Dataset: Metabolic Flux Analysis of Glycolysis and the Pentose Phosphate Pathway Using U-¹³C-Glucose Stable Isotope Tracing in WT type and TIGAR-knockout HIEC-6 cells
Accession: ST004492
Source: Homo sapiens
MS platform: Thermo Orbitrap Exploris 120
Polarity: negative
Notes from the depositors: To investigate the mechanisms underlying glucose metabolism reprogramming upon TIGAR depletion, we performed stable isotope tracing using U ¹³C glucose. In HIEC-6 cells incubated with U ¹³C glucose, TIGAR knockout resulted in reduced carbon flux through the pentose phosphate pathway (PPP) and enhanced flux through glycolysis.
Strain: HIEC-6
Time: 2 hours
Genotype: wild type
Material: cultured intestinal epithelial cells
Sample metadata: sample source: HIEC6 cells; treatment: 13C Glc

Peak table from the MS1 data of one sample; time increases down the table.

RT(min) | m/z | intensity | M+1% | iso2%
1.01 | 158.0823 | 3.5e5 | - | -
1.02 | 163.8403 | 5.8e5 | - | -
1.02 | 235.9737 | 1.6e6 | - | -
1.03 | 168.9896 | 4.2e5 | - | -
1.03 | 114.9493 | 2.9e5 | - | -
1.03 | 191.9838 | 2.1e5 | - | -
1.04 | 163.8403 | 5.6e5 | - | -
1.05 | 114.9341 | 4.6e5 | - | -
1.05 | 184.0695 | 2.9e5 | - | -
1.05 | 141.0170 | 1.1e6 | - | -
1.05 | 165.8373 | 5.5e5 | - | -
1.06 | 160.9358 | 1.2e6 | - | -
1.06 | 159.9392 | 5.0e5 | - | -
1.06 | 205.0481 | 2.1e5 | - | -
1.07 | 141.0171 | 1.0e6 | - | -
1.07 | 101.0608 | 3.6e5 | - | -
1.07 | 73.0295 | 2.5e5 | - | -
1.07 | 117.9287 | 9.6e5 | - | -
1.07 | 165.8374 | 5.2e5 | - | -
1.07 | 375.0308 | 3.8e5 | 24 | -
1.08 | 235.9737 | 1.7e6 | - | -
1.08 | 168.9894 | 6.6e5 | - | -
1.09 | 287.0513 | 6.2e5 | - | -
1.09 | 322.9841 | 4.5e5 | 9 | -
1.09 | 411.1037 | 4.2e5 | 19 | -
1.09 | 316.8901 | 2.4e5 | 33 | -
1.09 | 162.0772 | 2.1e5 | - | -
1.09 | 268.0439 | 6.6e5 | 9 | -
1.09 | 263.0069 | 3.1e5 | 11 | 41
1.09 | 275.9605 | 2.5e5 | 14 | 41
1.09 | 299.0071 | 2.2e5 | - | -
1.09 | 265.0694 | 2.2e5 | 17 | -
1.10 | 216.8538 | 1.2e6 | - | -
1.10 | 389.1218 | 1.1e6 | 20 | -
1.10 | 205.0482 | 5.7e5 | 12 | -
1.10 | 433.0856 | 2.9e5 | 20 | -
1.10 | 235.9737 | 1.8e6 | - | -
1.10 | 264.9810 | 4.4e5 | 9 | -
1.10 | 300.0051 | 3.9e5 | 14 | -
1.11 | 101.0608 | 5.1e5 | 7 | -
1.11 | 185.0730 | 2.7e5 | - | -
1.11 | 283.9915 | 2.6e5 | 24 | -
1.11 | 217.8539 | 2.4e5 | - | -
1.11 | 132.9002 | 2.3e5 | - | -
1.11 | 158.9391 | 1.7e6 | - | -
1.11 | 136.8917 | 1.3e6 | - | -
1.11 | 238.9128 | 4.5e5 | - | -
1.11 | 135.8948 | 4.4e5 | 11 | -
1.11 | 203.0866 | 4.3e5 | - | -
1.11 | 241.0249 | 2.5e5 | 19 | 43
1.12 | 161.9136 | 2.0e5 | - | -
1.12 | 191.9838 | 2.4e5 | - | -
1.12 | 120.0316 | 1.8e5 | - | -
1.13 | 304.9791 | 3.5e5 | 18 | -
1.14 | 136.8917 | 1.2e6 | - | -
1.14 | 114.9493 | 2.7e5 | - | -
1.15 | 168.9894 | 5.1e5 | - | -
1.16 | 160.9355 | 1.2e6 | - | -
1.16 | 273.1708 | 2.1e5 | - | -
1.17 | 144.8664 | 1.9e5 | - | -
1.18 | 160.9355 | 1.1e6 | - | -
1.18 | 114.9341 | 4.3e5 | - | -
1.18 | 154.9474 | 2.0e5 | - | -
1.18 | 163.8403 | 4.1e5 | - | -
1.18 | 184.0696 | 3.7e5 | - | -
1.19 | 235.9737 | 1.7e6 | - | -
1.20 | 134.0472 | 3.9e5 | 7 | -
1.20 | 154.9474 | 1.9e5 | - | -
1.21 | 117.9287 | 9.0e5 | - | -
1.23 | 114.9341 | 4.2e5 | - | -
1.23 | 134.0473 | 2.7e5 | - | -
1.23 | 191.9838 | 2.7e5 | - | -
1.23 | 159.9392 | 4.5e5 | - | -
1.23 | 165.8373 | 4.0e5 | - | -
1.24 | 160.9355 | 1.1e6 | - | -
1.24 | 84.9512 | 4.9e5 | - | -
1.24 | 135.0121 | 2.2e5 | - | -
1.24 | 168.9895 | 5.0e5 | - | -
1.25 | 82.9541 | 1.6e6 | - | -
1.25 | 599.3203 | 1.0e6 | 32 | -
1.25 | 167.9317 | 2.1e5 | - | -
1.26 | 165.8373 | 3.6e5 | - | -
1.27 | 619.2889 | 1.8e5 | - | -
1.27 | 235.9737 | 1.7e6 | - | -
1.28 | 117.9287 | 8.9e5 | - | -
1.28 | 159.9392 | 4.1e5 | - | -
1.28 | 116.9725 | 2.6e5 | - | -
1.29 | 141.0170 | 1.2e6 | - | -
1.29 | 160.9355 | 1.1e6 | - | -
1.30 | 146.9660 | 3.8e5 | - | -
1.30 | 114.9341 | 3.8e5 | - | -
1.31 | 118.9272 | 2.0e5 | - | -
1.31 | 165.8373 | 4.3e5 | - | -
1.31 | 163.8403 | 3.9e5 | - | -
1.32 | 160.9355 | 1.1e6 | - | -
1.32 | 117.9287 | 8.7e5 | - | -
1.32 | 142.9249 | 2.9e5 | - | -
1.32 | 181.0506 | 2.3e5 | 11 | -
1.32 | 223.0284 | 1.6e6 | - | -
1.33 | 235.9737 | 1.7e6 | - | -
